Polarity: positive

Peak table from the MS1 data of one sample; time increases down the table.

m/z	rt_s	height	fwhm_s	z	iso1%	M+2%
486.099	236	6.1e3	2	-	-	-
589.105	236	5.6e3	1	-	-	-
796.494	236	5.5e3	2	3	88	-
600.363	236	5.5e3	3	-	-	-
608.623	237	3.3e4	2	-	-	-
614.374	237	1.2e4	2	-	-	-
593.362	237	1.1e4	2	-	-	-
622.617	237	1.0e4	2	2	65	-
593.612	237	6.9e3	2	-	-	-
609.854	237	6.7e3	2	-	-	-
485.895	237	6.5e3	2	-	-	-
498.711	237	5.9e3	1	-	-	-
609.603	237	5.9e3	2	2	56	-
618.129	237	9.4e4	2	2	86	-
816.508	237	9.2e4	2	3	142	-
617.645	237	6.6e4	2	-	-	-
818.162	237	4.9e4	2	3	117	-
612.885	237	4.9e4	2	-	-	-
618.882	237	3.8e4	2	2	94	-
612.632	237	3.3e4	2	2	89	-
498.310	237	2.0e4	2	-	-	-
498.108	237	1.8e4	2	-	-	-
497.320	237	1.6e4	2	-	-	-
614.122	237	1.6e4	2	-	-	-
613.386	237	1.4e4	2	-	-	-
819.815	237	1.3e4	2	3	106	-
604.369	237	1.3e4	3	-	-	-
498.512	237	1.2e4	2	-	-	-
497.119	237	1.2e4	2	-	-	-
604.118	237	1.1e4	2	2	84	-
494.701	237	1.0e4	2	-	-	-
497.521	237	1.0e4	2	-	-	-
494.904	237	9.9e3	2	-	-	-
622.374	237	9.3e3	3	-	-	-
805.141	237	8.7e3	2	3	120	-
739.437	237	7.9e3	3	-	-	-
620.611	237	7.8e3	2	2	60	-
634.120	237	7.4e3	2	-	-	-
611.367	237	6.8e3	3	-	-	-
823.481	237	6.3e3	2	3	124	-
495.105	237	6.3e3	2	-	-	-
494.115	237	6.3e3	2	-	-	-
754.420	237	6.2e3	3	-	-	-
506.528	237	1.1e4	2	-	-	-
503.916	237	1.1e4	2	-	-	-
493.916	237	1.0e4	2	-	-	-
272.933	237	9.4e3	2	-	-	-
825.845	237	8.2e3	2	3	76	-
620.859	237	7.9e3	2	-	-	-
499.506	237	7.9e3	2	1	46	-
838.827	237	6.3e3	2	-	-	-
821.458	237	6.1e3	2	3	114	-
495.902	237	5.7e3	2	-	-	-
628.648	238	9.1e4	2	-	-	-
832.837	238	5.7e4	2	3	127	-
623.891	238	5.6e4	2	-	-	-
629.890	238	4.8e4	2	-	-	-
623.640	238	4.3e4	2	2	78	-
507.115	238	3.8e4	2	-	-	-
506.124	238	3.3e4	2	-	-	-
506.916	238	3.2e4	2	-	-	-
505.923	238	2.4e4	2	-	-	-
506.327	238	2.4e4	2	-	-	-
507.312	238	2.2e4	3	-	-	-
502.720	238	2.0e4	2	-	-	-
625.130	238	1.8e4	2	-	-	-
624.393	238	1.8e4	2	-	-	-
503.709	238	1.8e4	2	1	43	-
624.878	238	1.8e4	2	2	98	-
615.375	238	1.7e4	2	-	-	-
507.913	238	1.7e4	2	-	-	-
503.512	238	1.5e4	2	-	-	-
502.517	238	1.5e4	3	-	-	-
644.878	238	1.4e4	2	2	75	-
502.920	238	1.4e4	2	-	-	-
633.373	238	1.2e4	2	2	105	-
615.126	238	1.2e4	2	2	93	-
838.492	238	9.7e3	2	-	-	-
507.515	238	9.4e3	2	-	-	-
611.117	238	6.8e3	3	-	-	-
519.511	238	6.3e3	1	-	-	-
503.121	238	6.0e3	2	-	-	-
625.633	238	5.3e3	1	-	-	-
639.654	238	1.1e5	2	-	-	-
847.512	238	7.4e4	2	3	120	-
634.899	238	7.0e4	2	-	-	-
515.921	238	6.3e4	2	-	-	-
640.897	238	6.1e4	2	2	88	-
514.931	238	5.5e4	2	-	-	-
634.647	238	5.3e4	2	2	89	-
515.131	238	3.9e4	2	-	-	-
630.887	238	3.4e4	1	-	-	-
511.727	238	2.2e4	2	-	-	-
511.324	238	2.1e4	2	-	-	-
635.885	238	2.1e4	2	2	82	-
512.312	238	2.1e4	2	1	39	-
516.321	238	1.9e4	2	-	-	-
834.487	238	1.7e4	3	3	115	-
644.629	238	1.7e4	2	2	47	-
626.131	238	1.6e4	2	2	90	-
515.331	238	1.6e4	2	-	-	-
631.135	238	1.2e4	2	-	-	-
644.390	238	1.1e4	3	-	-	-
631.868	238	1.1e4	2	-	-	-
836.138	238	9.9e3	2	3	137	-
840.519	238	9.6e3	2	3	79	-
631.617	238	9.2e3	2	2	70	-
511.926	238	9.1e3	2	-	-	-
516.497	238	8.3e3	1	-	-	-
852.836	238	8.1e3	1	3	147	-
509.105	238	7.8e3	2	-	-	-
622.125	238	7.8e3	3	-	-	-
512.914	238	7.6e3	1	-	-	-
508.895	238	7.6e3	2	-	-	-
497.900	238	6.8e3	3	-	-	-
636.641	238	6.3e3	1	-	-	-
641.643	238	6.9e4	2	-	-	-
515.719	238	4.8e4	3	-	-	-
514.732	238	4.6e4	2	-	-	-
511.525	238	3.2e4	2	-	-	-
516.917	238	2.8e4	2	-	-	-
512.515	238	2.5e4	2	1	54	-
636.137	238	2.2e4	2	-	-	-
849.162	238	2.2e4	2	3	121	-
626.382	238	2.1e4	5	-	-	-
512.719	238	1.5e4	2	1	47	-
517.698	238	9.3e3	2	-	-	-
642.374	238	6.5e3	2	-	-	-
523.735	239	9.7e4	2	-	-	-
862.186	239	9.6e4	2	3	131	-
524.727	239	9.5e4	2	-	-	-
524.526	239	7.8e4	2	-	-	-
645.903	239	7.6e4	2	-	-	-
523.937	239	7.0e4	2	-	-	-
523.534	239	6.7e4	2	-	-	-
524.928	239	6.5e4	2	-	-	-
651.900	239	6.3e4	2	2	97	-
645.652	239	5.7e4	2	2	91	-
525.721	239	3.7e4	2	-	-	-
525.519	239	3.5e4	1	-	-	-
521.322	239	3.4e4	2	-	-	-
516.121	239	3.3e4	3	-	-	-
520.131	239	3.2e4	2	-	-	-
520.533	239	3.2e4	2	-	-	-
863.843	239	2.8e4	2	3	126	-
525.127	239	2.7e4	2	-	-	-
524.138	239	2.7e4	2	-	-	-
521.120	239	2.7e4	2	1	41	-
637.389	239	2.6e4	3	-	-	-
865.490	239	2.6e4	2	3	120	-
647.142	239	2.6e4	2	1	64	-
646.892	239	2.2e4	2	2	87	-
646.407	239	2.2e4	2	-	-	-
521.522	239	2.1e4	2	-	-	-
637.140	239	1.5e4	2	2	116	-
850.812	239	1.5e4	2	3	137	-
537.122	239	1.5e4	2	-	-	-
642.622	239	1.3e4	2	2	80	-
520.734	239	1.3e4	2	-	-	-
867.510	239	1.3e4	2	3	121	-
642.872	239	1.2e4	2	2	46	-
536.923	239	1.2e4	3	-	-	-
515.513	239	1.1e4	2	-	-	-
510.113	239	7.8e3	2	-	-	-
855.194	239	7.2e3	2	-	-	-
870.816	239	7.1e3	1	-	-	-
855.868	239	6.0e3	1	-	-	-
662.906	239	8.3e4	2	2	86	-
652.646	239	8.0e4	1	-	-	-
520.331	239	4.2e4	2	-	-	-
533.935	239	4.2e4	2	-	-	-
653.148	239	1.9e4	2	-	-	-
653.881	239	1.7e4	2	-	-	-
534.134	239	1.7e4	1	-	-	-
653.630	239	1.5e4	2	2	66	-
655.379	239	1.5e4	2	2	95	-
530.527	239	1.3e4	2	-	-	-
529.707	239	9.7e3	2	-	-	-
521.723	239	7.6e3	1	-	-	-
653.380	239	6.1e3	1	-	-	-
876.861	239	1.0e5	2	3	131	-
533.733	239	9.8e4	2	-	-	-
656.909	239	9.6e4	2	-	-	-
529.135	239	6.4e4	2	-	-	-
656.657	239	6.1e4	2	2	89	-
534.326	239	5.1e4	2	-	-	-
532.944	239	5.0e4	2	-	-	-
530.127	239	4.8e4	2	1	50	-
528.936	239	4.6e4	2	-	-	-
529.337	239	4.4e4	2	-	-	-
529.924	239	3.8e4	2	-	-	-
880.165	239	3.5e4	2	3	128	-
530.326	239	3.4e4	2	1	46	-
878.517	239	3.3e4	2	3	126	-
658.148	239	3.1e4	2	-	-	-
657.412	239	2.8e4	2	-	-	-
545.928	239	2.3e4	2	-	-	-
657.898	239	2.3e4	2	2	99	-
648.648	239	2.2e4	2	-	-	-
529.538	239	2.1e4	2	-	-	-
